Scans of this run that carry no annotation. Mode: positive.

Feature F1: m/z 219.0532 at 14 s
<pre>
98.9716(1000)
159.0258(299)
158.9892(167)
54.9857(70)
71.9502(29)
203.1322(14)
99.0060(13)
177.0434(10)
</pre>

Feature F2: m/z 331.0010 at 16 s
<pre>
98.9804(1000)
176.9812(314)
252.9857(306)
314.1355(185)
149.0163(181)
174.9819(160)
150.0206(141)
254.9799(136)
91.0514(105)
92.0549(79)
206.0808(75)
80.9710(54)
211.0167(32)
205.0776(24)
100.9910(22)
128.9451(19)
254.9975(18)
</pre>

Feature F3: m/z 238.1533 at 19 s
<pre>
196.1338(1000)
84.0778(811)
221.1403(771)
196.0967(619)
98.9707(364)
154.0545(317)
165.0815(262)
88.1077(247)
221.0865(227)
196.9068(215)
154.0912(211)
155.0721(191)
179.0702(182)
164.0607(152)
113.0294(145)
76.9245(142)
85.0378(141)
112.0492(135)
221.1619(126)
210.1545(123)
137.0281(119)
112.0443(108)
</pre>

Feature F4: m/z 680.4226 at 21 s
<pre>
680.4183(1000)
663.4251(330)
500.6934(323)
292.8767(275)
516.8339(243)
418.8546(241)
112.8967(201)
524.7497(196)
678.1705(195)
270.8255(191)
278.8934(179)
498.2302(167)
268.8237(145)
284.9709(144)
426.7616(110)
294.8623(110)
150.9773(101)
136.9364(100)
524.7186(98)
524.8900(98)
522.7541(98)
316.9273(95)
</pre>

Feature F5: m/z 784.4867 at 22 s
<pre>
784.4830(1000)
604.7780(153)
292.8788(140)
767.4651(103)
490.8258(91)
530.8129(89)
234.9167(72)
268.8309(57)
686.7601(56)
522.7460(55)
310.8527(48)
767.4363(45)
112.8962(45)
588.7754(42)
588.7952(40)
294.8722(39)
133.0848(39)
538.8826(39)
604.7383(38)
686.7349(38)
506.7488(37)
546.7822(36)
</pre>

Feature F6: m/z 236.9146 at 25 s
<pre>
138.9376(1000)
236.9147(523)
136.9419(497)
176.8718(56)
220.1048(31)
159.0358(18)
</pre>

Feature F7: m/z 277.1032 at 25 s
<pre>
277.1027(1000)
112.8974(362)
96.9247(167)
157.0166(146)
98.9770(90)
159.1177(46)
136.9406(32)
235.1764(28)
98.9863(27)
217.0727(14)
183.1225(12)
</pre>

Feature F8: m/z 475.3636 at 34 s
<pre>
475.3633(1000)
376.2599(758)
100.1131(63)
88.1132(40)
302.1843(33)
415.2107(15)
293.1882(15)
89.1151(15)
473.8441(12)
275.1723(12)
83.0862(10)
292.2019(9)
375.0842(8)
</pre>

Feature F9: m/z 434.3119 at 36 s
<pre>
434.3116(1000)
417.2175(729)
119.0858(207)
120.0887(154)
59.0623(105)
135.0790(86)
136.0835(64)
282.1433(44)
121.0912(37)
416.2169(30)
283.1399(29)
389.1743(25)
137.0870(24)
297.1185(21)
376.2653(20)
107.0863(19)
404.1774(19)
281.1422(15)
108.0899(13)
296.1277(12)
147.0657(12)
404.1572(11)
</pre>

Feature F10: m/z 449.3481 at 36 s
<pre>
449.3467(1000)
376.2588(148)
74.0982(116)
133.0661(13)
432.1819(11)
376.2886(11)
215.1385(8)
</pre>

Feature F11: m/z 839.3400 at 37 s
<pre>
453.1662(1000)
464.3675(528)
463.3625(439)
425.1353(216)
839.3428(197)
88.1137(20)
</pre>

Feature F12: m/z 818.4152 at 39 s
<pre>
415.2123(1000)
432.2398(383)
387.1907(158)
818.4215(102)
119.0865(86)
281.1353(65)
404.2015(34)
135.0817(29)
404.2190(23)
295.1167(21)
397.1978(17)
105.0728(11)
</pre>

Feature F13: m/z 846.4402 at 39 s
<pre>
415.2099(1000)
432.2398(423)
846.4400(259)
119.0868(92)
281.1386(44)
135.0807(29)
397.1937(12)
295.1158(12)
460.2638(11)
</pre>

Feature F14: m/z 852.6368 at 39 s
<pre>
477.3788(1000)
437.1959(246)
438.1965(242)
476.3740(73)
852.6468(53)
475.3652(32)
376.2501(17)
852.6247(14)
102.1297(14)
617.1647(11)
377.2676(11)
</pre>

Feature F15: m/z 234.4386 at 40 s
<pre>
217.1084(1000)
86.0972(446)
173.0787(268)
155.0688(225)
199.1449(216)
174.0057(90)
55.0555(82)
217.1775(75)
97.0658(67)
113.9526(63)
129.0725(39)
111.0437(36)
93.0683(33)
155.9992(21)
143.1103(20)
</pre>

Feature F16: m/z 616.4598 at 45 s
<pre>
616.4517(1000)
230.2478(912)
557.1663(189)
599.4376(161)
498.1451(58)
175.1334(33)
233.1723(31)
614.2175(29)
291.2217(20)
349.2583(18)
59.0513(18)
117.0899(17)
497.1577(11)
</pre>

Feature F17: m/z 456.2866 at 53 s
<pre>
456.2882(1000)
88.1127(437)
414.9512(47)
291.9597(39)
421.3107(35)
291.9222(34)
374.2068(33)
275.9407(19)
102.1311(17)
100.1118(17)
439.2953(12)
317.9005(10)
</pre>

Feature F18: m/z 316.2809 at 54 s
<pre>
281.2479(1000)
299.2601(434)
316.2835(345)
263.2443(232)
257.2546(180)
256.9635(122)
191.1829(100)
299.1814(97)
69.0720(87)
95.0862(69)
281.2062(67)
256.0965(51)
253.2584(51)
153.1258(50)
147.1167(49)
207.1730(46)
57.0766(45)
195.1119(45)
167.1467(41)
67.0565(39)
111.1180(34)
175.1436(32)
</pre>

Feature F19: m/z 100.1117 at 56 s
<pre>
55.0574(1000)
100.1139(939)
83.0866(828)
53.0399(57)
58.0671(50)
82.8944(27)
59.0639(15)
53.0465(13)
</pre>

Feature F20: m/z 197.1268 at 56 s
<pre>
197.1304(1000)
155.0823(514)
155.9828(445)
113.0335(299)
114.9542(241)
154.9809(233)
141.0903(223)
113.9507(200)
152.9145(185)
80.9495(34)
</pre>

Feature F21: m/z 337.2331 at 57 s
<pre>
337.2337(1000)
216.9499(215)
277.0048(102)
236.1656(52)
295.2274(34)
172.9385(32)
161.0968(25)
141.1238(23)
194.0909(20)
256.9826(16)
84.0841(13)
127.0391(11)
98.9745(10)
</pre>

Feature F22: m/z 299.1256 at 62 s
<pre>
187.0009(1000)
130.9378(643)
281.2496(625)
243.0648(303)
299.1212(184)
96.9573(167)
255.1236(108)
245.2078(106)
281.1975(85)
263.2387(82)
57.0714(45)
</pre>

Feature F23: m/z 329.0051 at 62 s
<pre>
329.0010(1000)
98.9858(679)
252.9990(487)
174.9912(277)
176.9882(211)
268.9890(87)
251.0125(42)
</pre>

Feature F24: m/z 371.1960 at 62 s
<pre>
371.1945(1000)
59.0619(684)
315.1260(397)
268.2626(388)
175.0152(344)
354.1704(137)
315.1433(129)
180.1477(73)
267.0042(60)
259.0659(59)
129.0610(41)
</pre>

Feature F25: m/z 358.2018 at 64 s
<pre>
341.0920(1000)
256.9640(373)
313.1426(82)
214.9513(56)
229.0408(35)
167.0830(27)
228.0949(27)
247.0562(26)
98.9722(23)
205.0888(22)
256.9866(20)
341.1253(19)
312.2112(18)
297.9741(18)
165.0685(16)
152.0597(16)
341.2788(14)
249.2571(12)
130.8859(12)
91.0555(11)
</pre>

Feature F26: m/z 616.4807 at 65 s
<pre>
557.1628(1000)
599.4348(987)
498.1484(287)
133.0870(158)
497.1424(121)
89.0603(99)
177.1116(94)
229.2159(92)
273.2402(74)
221.1352(54)
555.4056(52)
185.1879(49)
459.2784(45)
614.2314(38)
265.1696(36)
483.1270(32)
</pre>

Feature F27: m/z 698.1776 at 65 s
<pre>
638.1558(1000)
698.1776(529)
594.1649(201)
521.1361(135)
498.1444(51)
656.1658(35)
579.1466(33)
</pre>

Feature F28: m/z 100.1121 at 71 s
<pre>
55.0574(1000)
100.1143(960)
83.0880(770)
58.0684(77)
53.0412(33)
55.0780(23)
53.0471(16)
59.0622(12)
53.0030(11)
</pre>

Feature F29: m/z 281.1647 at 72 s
<pre>
150.0270(1000)
151.0295(964)
149.0213(888)
281.1665(653)
98.9777(320)
160.9973(253)
159.0335(188)
161.0313(174)
100.9718(172)
127.0840(168)
203.0523(142)
93.0328(96)
100.9797(88)
127.0940(84)
113.0642(79)
239.1522(77)
57.0731(75)
207.0934(72)
207.1706(72)
194.9243(70)
84.0848(46)
65.0418(40)
</pre>

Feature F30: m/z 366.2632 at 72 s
<pre>
88.1137(1000)
366.2619(193)
349.2738(98)
348.2808(87)
89.0482(49)
279.0795(48)
324.1986(42)
282.1809(39)
279.0929(39)
223.0733(35)
349.2534(33)
199.1731(25)
279.1078(19)
279.1243(19)
153.0907(14)
88.0786(11)
</pre>

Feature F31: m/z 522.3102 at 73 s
<pre>
522.3132(1000)
319.1923(603)
463.2288(344)
463.2470(153)
449.1575(126)
182.9981(115)
184.0714(89)
186.0845(87)
419.2371(68)
185.0746(59)
462.2000(57)
361.2065(50)
98.9747(46)
185.0892(41)
319.2186(36)
463.2718(29)
403.2182(27)
183.0186(18)
</pre>

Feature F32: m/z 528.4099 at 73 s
<pre>
528.4048(1000)
511.3823(267)
387.2539(257)
511.3588(104)
387.2982(84)
446.3265(75)
229.2110(65)
185.1865(62)
133.0851(42)
446.3441(39)
177.1101(24)
387.2758(24)
446.3009(13)
445.4933(13)
</pre>

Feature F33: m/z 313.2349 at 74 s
<pre>
313.2312(1000)
91.0555(868)
149.0227(768)
205.0822(129)
205.0971(61)
65.0433(40)
271.9494(35)
254.1526(23)
239.0800(22)
57.0695(16)
271.9396(12)
257.1824(11)
205.1147(10)
</pre>

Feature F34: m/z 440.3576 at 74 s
<pre>
440.3544(1000)
423.3316(749)
133.0854(110)
89.0611(87)
229.2127(54)
185.1930(42)
379.3116(35)
177.1111(35)
259.9473(34)
283.1708(33)
273.2379(23)
339.2084(19)
423.3761(18)
195.1261(17)
177.1209(16)
71.0859(15)
57.0753(14)
99.1114(14)
141.1597(13)
319.9904(12)
321.2105(9)
283.1849(9)
</pre>

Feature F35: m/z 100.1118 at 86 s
<pre>
100.1137(1000)
55.0573(965)
83.0873(953)
58.0660(74)
53.0470(52)
59.0661(25)
55.0783(23)
53.0392(13)
</pre>

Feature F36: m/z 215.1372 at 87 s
<pre>
113.9504(1000)
154.9777(832)
173.1282(315)
131.0836(140)
89.0366(84)
69.9618(73)
173.0849(58)
60.0482(52)
131.9568(51)
71.9549(47)
71.9400(46)
174.0067(44)
155.9884(42)
123.0782(37)
69.9680(36)
174.0005(29)
154.9298(28)
54.9406(25)
141.9560(20)
131.9690(13)
</pre>

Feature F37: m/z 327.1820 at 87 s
<pre>
267.1620(1000)
98.9838(893)
251.0027(487)
174.9928(419)
327.1860(157)
215.0296(140)
251.0417(124)
233.0420(86)
152.0608(86)
168.0619(68)
268.1215(57)
80.9774(55)
285.1781(44)
155.0950(43)
233.0764(40)
77.0461(30)
229.1082(26)
151.0577(21)
146.9145(21)
</pre>

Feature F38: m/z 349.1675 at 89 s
<pre>
349.1702(1000)
331.9458(133)
332.0013(80)
98.9927(76)
296.9274(57)
286.8981(46)
314.9316(39)
271.1523(36)
314.2995(29)
248.0994(26)
177.0993(22)
331.2533(20)
296.9051(19)
267.1679(18)
267.1812(18)
265.1669(18)
59.0646(13)
226.9588(8)
</pre>

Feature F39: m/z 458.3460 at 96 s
<pre>
458.3458(1000)
441.3225(583)
315.1809(342)
291.2338(64)
133.0858(46)
121.0663(41)
423.3506(41)
378.3573(39)
165.0920(35)
209.1216(35)
89.0615(32)
353.9790(31)
361.3364(29)
216.1214(29)
426.3521(23)
400.3394(22)
398.3087(22)
71.0892(20)
370.2488(17)
227.1322(17)
353.9879(17)
341.2440(16)
</pre>

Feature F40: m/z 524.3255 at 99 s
<pre>
524.3273(1000)
465.2509(390)
321.2124(303)
184.0768(87)
182.9958(64)
405.2321(29)
98.9766(27)
421.2719(22)
363.2198(20)
363.2399(13)
200.0586(12)
464.3015(9)
339.2129(7)
421.2571(7)
319.1937(5)
405.2108(5)
522.6824(5)
483.1555(5)
</pre>

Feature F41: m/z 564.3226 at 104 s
<pre>
564.3205(1000)
88.1128(324)
547.3217(219)
435.1806(48)
504.1000(36)
356.1489(33)
529.3979(31)
444.1429(28)
477.2242(19)
393.0815(19)
449.1588(17)
479.1854(16)
562.5432(16)
379.1032(14)
229.0020(13)
504.1854(13)
477.1984(13)
400.1550(12)
547.2549(10)
547.2731(10)
504.1340(10)
504.2164(10)
</pre>

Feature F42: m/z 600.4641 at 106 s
<pre>
184.0724(1000)
600.4642(968)
415.2589(283)
177.1111(66)
583.4087(55)
133.0844(46)
505.1520(43)
532.3538(35)
373.2397(29)
101.0609(27)
86.0984(27)
89.0619(25)
371.2287(22)
124.9995(20)
</pre>

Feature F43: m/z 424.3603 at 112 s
<pre>
407.3366(1000)
239.1487(449)
133.0853(119)
89.0610(82)
364.1912(75)
85.0275(67)
257.2507(63)
133.0995(52)
407.3049(51)
177.1181(50)
337.2455(41)
85.0354(40)
407.2692(39)
281.1730(37)
259.9802(36)
260.0059(36)
251.1380(35)
407.2409(34)
121.1048(25)
155.0136(24)
151.1003(24)
57.0718(21)
</pre>

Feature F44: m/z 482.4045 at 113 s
<pre>
482.4001(1000)
465.3807(560)
283.1750(259)
133.0851(89)
104.1082(72)
422.2214(55)
177.1133(48)
184.0731(42)
447.3596(42)
89.0584(41)
377.3387(38)
465.4176(30)
71.0877(27)
240.0997(26)
166.0620(25)
271.2597(23)
239.1515(23)
195.1204(21)
480.8854(19)
421.2098(17)
124.9985(16)
341.2816(16)
</pre>

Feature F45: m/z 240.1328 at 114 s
<pre>
240.1354(1000)
127.0880(742)
85.0422(433)
198.1226(58)
157.9677(52)
198.0938(43)
149.0274(38)
127.1116(35)
115.0117(33)
84.0852(28)
155.0856(13)
139.0833(12)
105.0301(11)
</pre>

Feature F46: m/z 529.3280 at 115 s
<pre>
529.3277(1000)
492.3399(131)
104.1080(82)
499.7966(65)
445.2029(37)
327.2874(34)
162.9460(26)
492.3755(26)
500.2977(21)
86.0947(21)
445.2163(20)
492.2949(19)
192.9556(18)
316.9444(17)
445.1847(17)
492.2700(16)
489.2049(14)
433.2830(13)
473.1058(12)
358.0060(12)
309.2049(11)
490.7873(10)
</pre>

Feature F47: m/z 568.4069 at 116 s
<pre>
510.3561(1000)
184.0743(124)
568.4087(123)
492.3438(72)
104.1080(25)
</pre>

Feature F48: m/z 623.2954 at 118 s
<pre>
623.2977(1000)
563.2784(232)
507.2522(187)
104.1079(79)
492.3434(79)
448.1754(37)
460.1691(28)
430.1696(26)
605.2989(20)
324.1822(18)
492.3582(15)
504.1978(14)
548.3033(14)
473.2637(13)
297.0136(11)
593.2405(11)
504.2177(11)
251.9570(11)
563.1949(11)
132.1387(10)
621.3270(9)
195.9315(8)
</pre>

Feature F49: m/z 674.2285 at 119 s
<pre>
616.1796(1000)
614.1818(877)
674.2323(260)
614.3282(99)
555.1704(33)
557.1655(29)
511.2382(20)
498.1476(15)
</pre>

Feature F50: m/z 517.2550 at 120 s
<pre>
458.2953(1000)
517.2608(600)
457.3099(342)
374.9321(225)
334.3071(133)
328.2854(132)
104.1093(109)
500.3289(97)
119.0843(79)
161.0211(55)
458.2692(31)
86.0963(27)
161.0108(18)
</pre>

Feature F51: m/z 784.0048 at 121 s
<pre>
784.0040(1000)
724.2512(96)
529.3317(38)
621.1143(34)
532.3470(25)
529.8359(25)
722.2751(22)
492.3420(20)
524.4001(19)
510.3422(19)
104.1153(14)
678.3337(7)
510.3677(6)
</pre>

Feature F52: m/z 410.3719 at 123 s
<pre>
410.3741(1000)
59.0625(274)
375.2429(61)
374.3156(46)
393.2974(31)
309.1914(28)
71.0863(25)
393.2665(23)
115.0745(21)
393.2233(20)
149.0249(19)
392.3534(16)
132.1455(14)
151.0733(12)
149.0455(12)
392.3296(12)
220.1386(12)
365.2461(11)
203.1318(11)
199.1405(11)
193.1453(11)
322.2440(11)
</pre>

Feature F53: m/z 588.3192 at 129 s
<pre>
588.3191(1000)
433.1542(278)
468.1704(166)
100.1123(151)
459.2398(20)
532.2549(19)
441.3320(13)
489.2254(10)
245.0005(10)
377.0778(9)
83.0882(9)
532.2446(7)
532.2662(7)
532.2957(7)
532.5204(7)
468.2166(7)
411.1625(6)
321.0381(6)
</pre>

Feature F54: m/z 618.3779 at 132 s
<pre>
618.3776(1000)
559.1699(416)
88.1136(193)
558.4543(93)
500.1589(57)
454.2164(41)
558.1563(35)
616.2122(31)
545.1489(28)
498.1524(25)
438.2225(22)
498.1653(20)
454.1678(19)
544.1620(16)
</pre>

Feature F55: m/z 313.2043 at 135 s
<pre>
149.0222(1000)
91.0563(719)
295.1927(674)
205.0853(153)
121.0317(130)
205.0763(46)
111.0465(35)
185.0983(23)
</pre>

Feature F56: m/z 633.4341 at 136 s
<pre>
573.4173(1000)
616.1746(289)
633.4321(139)
377.1949(83)
557.1537(41)
498.1449(37)
615.1620(35)
571.1766(34)
591.4484(28)
295.2030(19)
453.1870(19)
551.4392(14)
</pre>

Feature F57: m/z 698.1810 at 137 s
<pre>
638.1586(1000)
698.1823(328)
594.1658(167)
521.1382(124)
656.1640(73)
498.1564(27)
550.1655(22)
656.2269(16)
638.0640(15)
</pre>

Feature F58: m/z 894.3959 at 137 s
<pre>
894.3937(1000)
638.1580(806)
594.1711(102)
521.1366(53)
579.1493(28)
656.1776(21)
498.1545(12)
656.1615(12)
</pre>

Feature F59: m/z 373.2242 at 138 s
<pre>
295.1951(1000)
271.9493(172)
271.9365(168)
355.2237(131)
356.0996(92)
356.1183(92)
338.2622(68)
332.1843(68)
356.2736(53)
373.2191(49)
313.2042(49)
123.1119(41)
356.1110(35)
356.1351(35)
313.2211(33)
300.2809(32)
264.2440(30)
97.0998(27)
131.0861(21)
355.2075(17)
73.0461(16)
</pre>

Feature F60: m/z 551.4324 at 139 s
<pre>
295.1935(1000)
551.4388(362)
431.1381(56)
491.2047(48)
491.1393(34)
431.1059(32)
387.1192(32)
221.0853(18)
387.1581(18)
417.3616(13)
</pre>

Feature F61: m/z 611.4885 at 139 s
<pre>
551.4333(1000)
295.1950(927)
356.0765(92)
551.2374(91)
355.0718(33)
295.2234(30)
507.1244(30)
355.2114(25)
</pre>

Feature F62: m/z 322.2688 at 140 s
<pre>
322.2690(1000)
201.9714(163)
239.1465(127)
235.1867(92)
221.0812(59)
88.1093(37)
262.2244(32)
259.2434(32)
104.9923(31)
125.1452(22)
262.9826(16)
151.1003(12)
</pre>

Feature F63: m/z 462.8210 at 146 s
<pre>
462.8177(1000)
403.2229(570)
446.1294(567)
342.0180(191)
433.1752(129)
389.1499(81)
380.9604(81)
125.0000(46)
446.1015(44)
430.0934(43)
</pre>

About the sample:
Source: Homo sapiens
Material: plasma
Dataset: Metabolomics Workbench ST000708 - GNPS - Metabolic effects of weight reduction of very low energy diet vs dietary counseling
MassIVE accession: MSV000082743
